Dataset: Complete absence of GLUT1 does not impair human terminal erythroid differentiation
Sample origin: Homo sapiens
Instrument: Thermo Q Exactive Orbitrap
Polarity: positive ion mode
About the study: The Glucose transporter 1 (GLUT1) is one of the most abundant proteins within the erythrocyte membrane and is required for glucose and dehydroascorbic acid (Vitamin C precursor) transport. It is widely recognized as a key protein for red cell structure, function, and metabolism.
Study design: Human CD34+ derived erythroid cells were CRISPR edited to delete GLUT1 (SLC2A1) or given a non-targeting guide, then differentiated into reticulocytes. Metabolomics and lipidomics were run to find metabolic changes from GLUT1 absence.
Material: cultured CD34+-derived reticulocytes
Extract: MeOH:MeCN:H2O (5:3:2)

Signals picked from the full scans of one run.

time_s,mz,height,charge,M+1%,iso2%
39,85.0291,6.9e5,-,-,-
39,244.0790,6.3e5,1,16,-
39,230.0956,6.2e6,1,10,4
39,252.0774,4.2e6,1,10,4
39,268.0512,3.8e6,1,10,8
39,348.0698,1.2e6,-,-,-
39,186.1058,7.7e5,-,-,-
39,370.0517,4.5e5,-,-,-
39,361.1646,4.4e5,-,-,-
39,187.0575,4.3e5,-,-,-
39,457.1679,4.1e5,1,17,-
39,144.1018,6.4e6,1,8,-
39,159.0627,5.7e6,1,6,-
39,136.0617,2.0e6,-,-,-
39,176.1280,6.9e5,-,-,-
39,184.0902,6.7e5,-,-,-
39,137.0808,6.0e5,-,-,-
39,134.0270,3.1e5,-,-,-
40,160.1331,4.1e6,1,9,-
40,188.1280,6.7e5,-,-,-
40,119.0705,4.6e5,-,-,-
40,204.1228,2.8e7,1,10,-
40,308.0906,1.8e7,1,10,4
40,241.1544,1.4e7,1,13,1
40,229.1545,8.8e6,1,10,-
40,330.0725,7.2e6,1,11,-
40,192.1593,4.6e6,1,10,-
40,202.1800,4.1e6,1,11,-
40,307.0828,3.4e6,2,26,-
40,203.1388,3.4e6,1,9,-
40,262.1282,3.2e6,1,11,-
40,352.0544,3.0e6,1,10,-
40,192.0323,2.7e6,1,5,5
40,112.1124,2.6e6,1,9,-
40,374.0364,1.9e6,-,-,-
40,102.1282,1.8e6,-,-,-
40,146.0269,1.5e6,1,5,6
40,189.0732,1.4e6,1,7,-
40,346.0465,1.1e6,-,-,-
40,214.0142,8.3e5,1,13,-
40,169.0355,8.1e5,-,-,-
40,368.0284,7.2e5,1,12,12
40,262.1645,7.0e5,1,15,-
40,390.0102,6.6e5,-,-,-
40,179.0483,5.9e5,-,-,-
40,613.1585,5.7e5,1,26,-
40,208.0827,5.1e5,-,-,-
40,248.1489,4.4e5,-,-,-
40,224.1279,4.2e5,1,12,-
40,194.1175,4.1e5,-,-,-
40,139.0501,4.1e5,-,-,-
40,206.1034,4.1e5,-,-,-
40,431.9951,3.9e5,-,-,-
40,208.1542,3.8e5,-,-,-
40,235.9961,3.8e5,-,-,-
40,635.1402,3.6e5,-,-,-
40,145.0495,3.5e5,-,-,-
40,493.9949,3.5e5,-,-,-
40,178.1225,3.4e5,-,-,-
40,172.1330,3.4e5,-,-,-
40,454.1482,2.9e5,-,-,-
40,98.9846,1.3e7,-,-,-
40,142.9480,4.2e6,-,-,-
40,130.0499,3.0e6,1,6,-
40,323.0110,1.5e6,-,-,-
40,218.1385,1.4e6,1,11,-
40,158.9219,8.5e5,-,-,-
40,261.0366,4.5e5,-,-,-
41,278.8805,3.0e5,-,-,-
41,262.9066,8.1e5,-,-,-
41,284.8884,3.4e5,-,-,-
42,113.0713,4.7e5,-,-,-
46,74.0609,4.1e5,-,-,-
47,308.0905,6.4e6,1,11,4
47,123.0555,3.3e6,1,7,-
47,307.0829,1.7e6,2,21,-
48,262.1282,3.4e5,1,13,-
49,130.0499,3.7e6,1,5,-
50,84.0451,4.1e5,1,5,-
50,112.1124,3.6e5,1,8,-
51,141.1133,2.2e6,-,-,-
51,241.1544,9.9e5,1,13,-
51,428.0364,3.6e5,1,11,3
56,132.1020,3.5e5,1,6,-
58,140.0818,4.6e5,-,-,-
61,218.1386,3.6e5,1,11,-
61,173.0784,1.6e6,-,-,-
63,151.0965,5.7e5,1,7,-
73,158.0029,2.9e5,-,-,-
78,141.9586,5.0e5,1,4,-
97,158.9613,4.0e5,1,2,-
98,195.1226,8.6e5,1,8,-
98,217.1046,8.8e5,1,8,-
99,194.1175,3.4e5,-,-,-
101,239.1488,6.1e6,1,11,1
101,261.1307,1.9e6,-,-,-
101,284.2066,8.3e5,-,-,-
101,98.5126,7.5e5,-,-,-
101,133.0860,3.9e5,-,-,-
101,394.1641,3.7e5,-,-,-
102,429.1486,2.7e6,2,42,-
102,205.0972,1.5e6,-,-,-
102,473.1749,6.5e5,-,-,-
102,109.1016,5.0e5,-,-,-
102,451.1616,4.6e5,-,-,-
102,420.1432,3.6e5,-,-,-
102,283.1750,2.5e6,1,13,-
102,496.1957,2.1e6,1,21,-
102,300.2015,1.8e6,-,-,-
102,113.9640,9.7e5,1,2,-
102,495.1880,7.7e5,2,51,-
102,305.1570,6.7e5,-,-,-
102,584.2481,5.5e5,-,-,-
102,231.1203,3.9e5,-,-,-
102,241.1045,2.9e5,-,-,-
102,779.5184,1.5e6,-,-,-
102,714.7258,1.4e6,-,-,-
102,714.6424,1.4e6,-,-,-
102,779.6092,1.3e6,-,-,-
102,714.5590,1.2e6,3,76,-
102,779.7001,1.1e6,-,-,-
102,779.4272,1.0e6,-,-,-
102,659.8243,9.6e5,-,-,-
102,659.7475,8.9e5,-,-,-
102,659.9016,8.4e5,-,-,-
102,344.2278,8.2e5,-,-,-
102,779.7913,8.0e5,-,-,-
102,779.3364,7.8e5,-,-,-
102,659.6706,7.2e5,-,-,-
102,714.9761,6.3e5,-,-,-
102,659.9785,5.9e5,-,-,-
102,779.8822,5.8e5,-,-,-
102,714.4764,5.5e5,3,208,-
102,628.2743,4.3e5,-,-,-
102,327.2012,4.0e5,-,-,-
102,659.5935,4.0e5,-,-,-
102,660.0555,3.9e5,-,-,-
102,714.3921,3.7e5,-,-,-
102,779.9737,3.2e5,-,-,-
102,779.2452,3.0e5,-,-,-
102,715.0602,2.9e5,-,-,-
103,247.1440,1.3e7,1,15,-
103,188.0705,4.3e6,1,11,-
103,269.1259,7.5e5,-,-,-
103,115.0757,7.0e5,-,-,-
103,388.2538,4.7e5,-,-,-
103,347.1236,3.5e5,-,-,-
103,146.0601,3.1e5,-,-,-
103,246.1700,3.0e5,-,-,-
103,130.1592,1.3e6,1,9,-
103,225.1097,8.6e5,1,11,-
103,167.1067,4.8e5,1,10,-
103,432.2802,4.4e5,-,-,-
103,357.2144,3.2e5,-,-,-
104,466.2218,1.4e6,-,-,-
104,520.3328,3.8e5,-,-,-
104,113.0601,3.1e5,-,-,-
104,114.0918,7.1e5,-,-,-
104,265.1182,3.4e5,-,-,-
104,241.2037,1.3e6,2,31,-
104,622.4390,4.2e5,-,-,-
104,622.3482,4.0e5,-,-,-
104,622.5306,3.8e5,-,-,-
104,361.1393,3.4e5,-,-,-
104,622.2571,3.2e5,-,-,-
105,684.4819,7.5e5,-,-,-
105,684.6823,5.7e5,-,-,-
105,684.5821,5.6e5,-,-,-
105,760.4239,5.4e5,-,-,-
105,684.3819,5.3e5,2,57,-
105,760.3122,4.7e5,3,98,-
105,684.7834,3.4e5,-,-,-
105,760.7569,3.3e5,-,-,-
105,193.1435,3.1e5,-,-,-
105,506.2684,3.0e5,-,-,-
105,215.1255,9.5e5,1,10,-
105,462.1903,8.4e5,1,23,-
106,113.0965,8.6e5,-,-,-
106,276.1264,6.8e5,1,12,-
106,251.1253,6.4e5,1,13,-
106,129.0912,4.3e5,1,9,-
106,211.1331,3.7e5,1,11,-
106,201.1597,9.4e5,-,-,-
106,385.2194,3.3e5,1,17,-
106,73.0657,4.4e5,1,5,-
106,218.2114,3.3e5,-,-,-
107,342.2636,1.5e6,1,20,-
107,361.1390,4.0e5,1,20,-
107,396.2377,3.8e5,1,25,-
107,352.2479,2.7e6,1,23,3
107,212.0917,2.9e5,-,-,-
108,127.0755,3.2e5,-,-,-
109,273.1669,1.5e6,1,12,-
109,214.1225,1.2e6,-,-,-
109,251.1851,9.8e5,1,13,-
109,110.0204,1.2e6,-,-,-
109,99.5127,1.1e6,-,-,-
109,137.1325,6.4e5,1,10,-
109,100.5105,4.0e5,-,-,-
109,115.0757,5.3e6,1,7,-
